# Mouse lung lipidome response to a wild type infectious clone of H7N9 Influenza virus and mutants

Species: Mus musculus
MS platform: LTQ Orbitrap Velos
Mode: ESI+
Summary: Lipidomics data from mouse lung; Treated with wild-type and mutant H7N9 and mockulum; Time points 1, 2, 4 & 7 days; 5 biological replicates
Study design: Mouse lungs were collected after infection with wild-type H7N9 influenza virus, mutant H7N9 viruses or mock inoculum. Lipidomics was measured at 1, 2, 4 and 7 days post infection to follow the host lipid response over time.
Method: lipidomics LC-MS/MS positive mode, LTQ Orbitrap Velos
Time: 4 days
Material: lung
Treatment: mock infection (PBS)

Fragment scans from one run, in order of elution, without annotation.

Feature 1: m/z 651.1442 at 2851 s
high, above 33% of base peak:
341.2862	594.4495	595.4035	633.5513
mid, 8-33%:
145.1105	169.0426	181.0713	183.2332	184.0191	185.0517	199.1876	201.2209	209.1259	211.1505	213.2307	221.1569	239.2146	267.3160	355.1404	367.3117	429.2059	445.2628	587.6500	593.3222	605.5432	606.5758	632.5665
low, below 8%:
143.0708	171.1216	195.1487	225.1714	253.2312	307.1992	325.2108	341.9547	388.3087

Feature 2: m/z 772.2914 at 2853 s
high, above 33% of base peak:
194.9418	577.5509	578.5635	599.5253	600.5413	601.5691
mid, 8-33%:
617.5643
low, below 8%:
176.9646	184.0125	195.7970	441.2466	515.3581	563.1166	607.1401	618.6381	727.5452	753.6248	754.6168

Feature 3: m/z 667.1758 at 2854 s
high, above 33% of base peak:
622.3658
mid, 8-33%:
621.4348	649.5414
low, below 8%:
333.3340	355.1715	429.1564	494.4744	563.1101	603.6331	604.6414	607.6295	623.1633	632.7003	648.5964

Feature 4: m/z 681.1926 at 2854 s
high, above 33% of base peak:
237.0793
mid, 8-33%:
149.0449	163.0605	281.0512	299.0620
low, below 8%:
181.0711	221.0844	225.0432	239.0952	285.0098	311.0984	355.0695

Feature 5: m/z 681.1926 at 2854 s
high, above 33% of base peak:
237.0192
mid, 8-33%:
162.9581	311.0467	385.0771	459.0994	662.4310
low, below 8%:
206.9708	237.8935	281.0119	429.1584	663.4479

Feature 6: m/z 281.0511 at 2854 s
high, above 33% of base peak:
263.1198
mid, 8-33%:
221.1982	235.1681	239.1161	245.1141	264.1284
low, below 8%:
97.0629	119.0427	123.1009	139.1622	141.0009	165.0786	167.1554	179.1717	193.0204	205.1108	222.1012	224.9500	237.0579	251.1722	253.9475	262.2713	265.0552

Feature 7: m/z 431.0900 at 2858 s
high, above 33% of base peak:
343.0158	361.0263
mid, 8-33%:
98.9844	149.0449	151.0419	341.0186	342.0178	359.0286	360.0297	431.0873
low, below 8%:
150.0435	167.0556	208.9534	210.9504	225.0429	227.0378	326.9862	344.9942

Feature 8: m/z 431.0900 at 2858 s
high, above 33% of base peak:
343.0492
mid, 8-33%:
341.0598	342.0587
low, below 8%:
319.0162	320.9394	343.9925	361.0511

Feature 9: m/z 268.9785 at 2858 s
high, above 33% of base peak:
268.9785
low, below 8%:
95.0869	107.0852	109.1016	119.0884	121.1012	171.1163	185.1324	251.2023	252.9659	253.9530

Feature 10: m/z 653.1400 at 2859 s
high, above 33% of base peak:
331.0880	341.3595	342.4014	367.3067	387.1554
mid, 8-33%:
159.1083	169.1405	173.1643	195.1470	211.1319	221.1451	253.2473	254.1752	293.3548	312.3556	369.3061	387.7842	429.2727	589.6190	590.6880	597.3615	607.6893	634.6085	635.5044	636.9012
low, below 8%:
171.1527	201.2243	241.2726	242.2019	255.2990	267.2934	330.1673	349.3169	368.4014	377.3575	608.7481

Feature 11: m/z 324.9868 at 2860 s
high, above 33% of base peak:
307.2648
mid, 8-33%:
259.1474	265.1695	266.1236	268.2196	269.2045	279.2534	280.1050	289.3049	308.2309
low, below 8%:
99.0311	111.0622	113.1270	123.1196	143.1889	150.9826	154.1516	165.0627	168.1262	179.1869	183.2234	188.0811	193.0942	219.1575	226.2488	236.2062	243.1866	251.1512	257.2615	261.2961	263.2419	264.2851	267.1602	277.1851	278.2307	291.2148

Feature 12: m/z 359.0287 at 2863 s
high, above 33% of base peak:
269.0645	271.0687	314.2341	341.3339
mid, 8-33%:
98.9475	116.0934	142.1647	183.1238	189.1855	268.0139	270.0259	282.3239	287.2389	296.1696	299.2416	301.2399	321.3285	342.2192	343.1201	344.3444
low, below 8%:
121.1337	135.1016	163.1894	187.1435	205.1949	211.1273	238.2625	241.2347	249.0916	278.2977	308.2078	311.2253	313.3085	323.3254	324.7093	326.9412

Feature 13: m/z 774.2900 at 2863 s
high, above 33% of base peak:
184.0084	195.0133	579.2599	601.6329	602.5787	603.5940
mid, 8-33%:
195.9035	221.0379	237.2387	371.1226	383.4349	390.3153	392.3319	475.0137	565.1324	567.0610	580.7664	589.6317	633.6614	713.8429	739.1416	755.6566	756.5819	757.5538
low, below 8%:
295.1887	399.0853	416.2345	444.1996	463.3372	573.3825	600.6031	609.4530	637.2289	672.5597	676.8096	728.2202

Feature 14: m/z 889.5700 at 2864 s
high, above 33% of base peak:
629.5623
mid, 8-33%:
627.5881	628.5326	871.6566
low, below 8%:
269.1923	341.3560	342.3340	343.2845	344.2877	630.6694	704.6082	813.5754	831.5402

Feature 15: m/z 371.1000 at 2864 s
high, above 33% of base peak:
195.0360
mid, 8-33%:
116.9681	285.0098	355.0700
low, below 8%:
118.9836	159.0147	192.8972	266.9990	268.9499	310.9970	329.0073	353.0438

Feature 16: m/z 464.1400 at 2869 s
high, above 33% of base peak:
343.0163	361.0263
mid, 8-33%:
149.0450	151.0417	341.0156	342.0179	359.0309	360.0304	431.0866
low, below 8%:
95.0857	109.1016	169.1949	200.7861	225.0470	308.1271	311.7225	326.9850	332.1571	344.9961	433.3862

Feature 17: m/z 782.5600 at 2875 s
high, above 33% of base peak:
183.9776
mid, 8-33%:
184.9634	422.3058
low, below 8%:
185.9404	564.3870	565.5673	723.6368	764.6846

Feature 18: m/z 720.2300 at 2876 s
high, above 33% of base peak:
184.0466
mid, 8-33%:
184.9418	671.1729	685.3573	701.6620	702.6564
low, below 8%:
357.1598	431.2150	432.2870	433.1602	449.2630

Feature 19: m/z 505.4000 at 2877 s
high, above 33% of base peak:
460.2748	487.4378	489.1412
mid, 8-33%:
281.0814	282.0397	283.0696	373.1052	417.1013	426.2783	442.2970	445.4116	446.6979	447.3502	459.3397	461.4628	470.3893	488.4990	497.0927
low, below 8%:
184.1128	195.0274	221.0910	222.2810	250.2414	340.9591	343.0562	361.2859	389.3507	400.9877	404.3564	406.3053	415.0604	416.1038	424.2290	434.3501	449.1432	469.5299

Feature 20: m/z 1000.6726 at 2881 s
high, above 33% of base peak:
616.6194	637.5784	667.9680	688.3588	806.6205	841.6541	942.7275	964.7584	982.6935
mid, 8-33%:
295.0452	323.1244	353.3450	354.0770	376.1166	418.3673	458.0772	590.6401	653.5413	655.5471	670.4473	692.0321	695.6253	738.5000	762.5316	787.6355	802.6344	826.5222	831.4409	852.6965	868.7981	869.7903	872.7820	882.6171	912.7310	941.3473	952.5166

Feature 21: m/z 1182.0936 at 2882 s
high, above 33% of base peak:
600.9872	701.1085	1165.1627
mid, 8-33%:
573.0782	673.1343	1164.2253
low, below 8%:
574.1246

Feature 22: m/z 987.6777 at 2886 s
high, above 33% of base peak:
624.4377	783.5574	799.5162
mid, 8-33%:
219.0741	362.1336	564.4243	627.6088	628.5635	743.4662	767.5990	787.5242	828.5181
low, below 8%:
346.2471	524.3008	579.4611	581.3666	630.3920	631.4993	686.5045	742.4336	782.4939	800.3334	929.7155	952.6493	969.6829

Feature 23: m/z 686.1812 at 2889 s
high, above 33% of base peak:
285.0101	355.0703
mid, 8-33%:
223.0638	225.0438	281.0515	299.0619	359.0294	361.0253
low, below 8%:
129.9332	141.9190	149.0449	158.1820	208.2390	221.0853	267.0002	271.2022	341.0101	342.0182	343.0174	344.1652	357.0702	360.0292	371.1040	405.2715	429.0875	431.0818	525.0016	668.3658	676.1017

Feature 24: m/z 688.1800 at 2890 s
high, above 33% of base peak:
355.0608	357.0408	371.0685	372.0875	373.0742	547.4668
mid, 8-33%:
356.0241
low, below 8%:
267.0343	374.0150	375.0170	431.1425	670.5017	671.2645

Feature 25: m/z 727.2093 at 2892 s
high, above 33% of base peak:
667.5013	668.5482	682.5045
mid, 8-33%:
184.0169	543.5277	544.5558	629.6785	664.6876	681.5587	709.6570
low, below 8%:
155.1330	339.4124	365.1964	463.3145	483.4807	489.0468	506.0582	512.4995	520.0087	564.7109	586.5875	592.0109	604.0206	606.7396	607.6152	626.4244	628.6256	645.8717	648.4856	663.4531	669.4175	683.6664	684.4576	691.7239	708.6447	710.6119

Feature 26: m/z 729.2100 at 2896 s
high, above 33% of base peak:
184.0731
mid, 8-33%:
185.0760
low, below 8%:
100.0309	133.0783	145.1659	163.1184	174.8427	176.9260	253.8201	264.8190	328.3682	341.0091	415.4543	433.2635	613.8372

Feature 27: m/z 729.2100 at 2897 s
high, above 33% of base peak:
184.0121	711.4968
mid, 8-33%:
349.2032	356.0272	401.0694	413.4751	479.2816	490.3522	496.5875	505.0392	549.9632	562.2618	564.1155	580.3317	581.1948	588.5016	622.0457	630.9042	631.9493	655.5363	668.6362	669.7015	693.6477	710.6232
low, below 8%:
158.0757	433.1949	489.1942	508.1571	529.3478	563.0496	598.2900	656.5575	671.5334	682.5381

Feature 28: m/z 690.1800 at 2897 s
high, above 33% of base peak:
357.0520	372.2389	373.1949	374.2147	375.1982
mid, 8-33%:
184.0522	355.0867	356.1965	358.1272	359.1506	371.1174	673.2430
low, below 8%:
184.8930	225.1096	267.0630	269.0455	375.9900	449.0844	549.5938	632.3290	671.8519	672.5439

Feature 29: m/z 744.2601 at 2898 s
high, above 33% of base peak:
429.1177	445.0937	667.1274
mid, 8-33%:
184.0897	355.0793	371.1009	603.5186	681.1769	684.6044	726.6133
low, below 8%:
223.1062	267.0205	281.0797	297.0697	341.1330	360.2478	430.2488	445.7114	519.1458	526.3828	619.5039	620.4943	637.1842	651.1467	664.7881	665.7369	668.4825	683.9125	685.4385	687.6818	688.5505	725.7217

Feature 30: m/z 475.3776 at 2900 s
high, above 33% of base peak:
99.0683	141.0943	155.1018	169.0795	289.0570	303.1053	307.1884	317.0872	321.1855
mid, 8-33%:
113.1127	149.0579	335.2068	419.3199	457.4654
low, below 8%:
111.1392	167.0233	169.8469	275.1208	308.0100	363.3572	394.3785	401.0359	412.3643	415.4048	418.3357	430.3878

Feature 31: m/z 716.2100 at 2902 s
high, above 33% of base peak:
355.0322	357.1064	371.0966	372.2048	373.1332	429.1044
mid, 8-33%:
184.1030	356.1881	445.2043	667.1862	681.2109	698.5565
low, below 8%:
223.1038	267.0043	269.1143	281.1556	373.9740	374.8687	431.0125	448.9858	477.0598	483.4562	575.6278	611.1365	657.5360	665.2335

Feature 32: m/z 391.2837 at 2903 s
high, above 33% of base peak:
113.0923	148.9939	279.0943
mid, 8-33%:
166.9631	260.9395
low, below 8%:
233.0567	279.9832	346.2317	373.3433

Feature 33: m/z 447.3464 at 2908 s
high, above 33% of base peak:
141.0649	289.1110	431.1160
mid, 8-33%:
85.0781	99.0980	307.1597
low, below 8%:
148.9734	289.8136

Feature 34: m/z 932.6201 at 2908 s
high, above 33% of base peak:
286.9904
mid, 8-33%:
287.9936
low, below 8%:
268.9807	305.0008	485.1992

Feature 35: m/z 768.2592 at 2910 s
high, above 33% of base peak:
183.9899	551.5497	627.6051	708.5798	709.4891	750.6052
mid, 8-33%:
643.6472	669.5409	670.5576	749.6226
low, below 8%:
185.1487	198.9083	341.2905	361.2789	405.3171	467.4171	527.2927	552.5332	561.3120	575.5287	579.1744	583.6378	585.6309	598.6194	626.6673	631.5597	644.6191	686.9192	692.8118	703.7709	705.5319	707.8779	723.6505	724.6727	732.6218	751.5822

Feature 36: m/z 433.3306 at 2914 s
high, above 33% of base peak:
98.9842	149.0232
mid, 8-33%:
208.9527	210.9499
low, below 8%:
345.0149	361.0235	363.0220

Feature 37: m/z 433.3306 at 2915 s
high, above 33% of base peak:
127.0513	141.0276	275.0268	289.0381	320.9167	322.8694
mid, 8-33%:
85.1137	99.1122	148.9710	293.1162	307.1585	345.1001	415.3310
low, below 8%:
83.1038	208.9889	210.8980	239.0521	275.7341	318.9974	321.8035	323.9377	342.9775	344.0281	370.1265	388.2680	416.1819

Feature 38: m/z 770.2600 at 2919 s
high, above 33% of base peak:
184.0732
mid, 8-33%:
100.1123
low, below 8%:
104.1070	117.8572	119.0945	124.9382	142.9473	148.8104	185.0760	187.2271	195.0017	250.9628	297.7717	485.2046	519.0269	587.4601	649.3306	679.4630	713.4168	750.7530

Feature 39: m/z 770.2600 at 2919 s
high, above 33% of base peak:
183.9916	386.2702	629.5468	711.5624	752.4155
mid, 8-33%:
385.2261	388.3104	518.3727	551.2568	552.3384	553.4520	563.2559	585.6204	627.6861	628.5295	645.6195	646.6463	671.6344	707.6173	710.5402	726.5254	753.4694
low, below 8%:
185.0329	459.2744	485.2743	597.5776	598.6851	599.5348	608.9908	625.4954	653.5879	688.5170	689.4880	709.6512	725.7054	727.5854

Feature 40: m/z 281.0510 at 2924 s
high, above 33% of base peak:
263.2509
mid, 8-33%:
123.0697	207.2271	221.1752	223.1998	235.2829	239.2541	245.2403
low, below 8%:
109.1196	137.1110	139.0226	149.0903	149.8785	151.1122	152.9778	155.0488	163.1217	165.0457	169.1284	179.0424	183.1514	185.1529	193.1961	197.1857	205.1640	209.1168	218.1058	219.1164	225.0150	236.1125	246.2036	249.1725	252.2286	253.0677	262.2684	264.2189
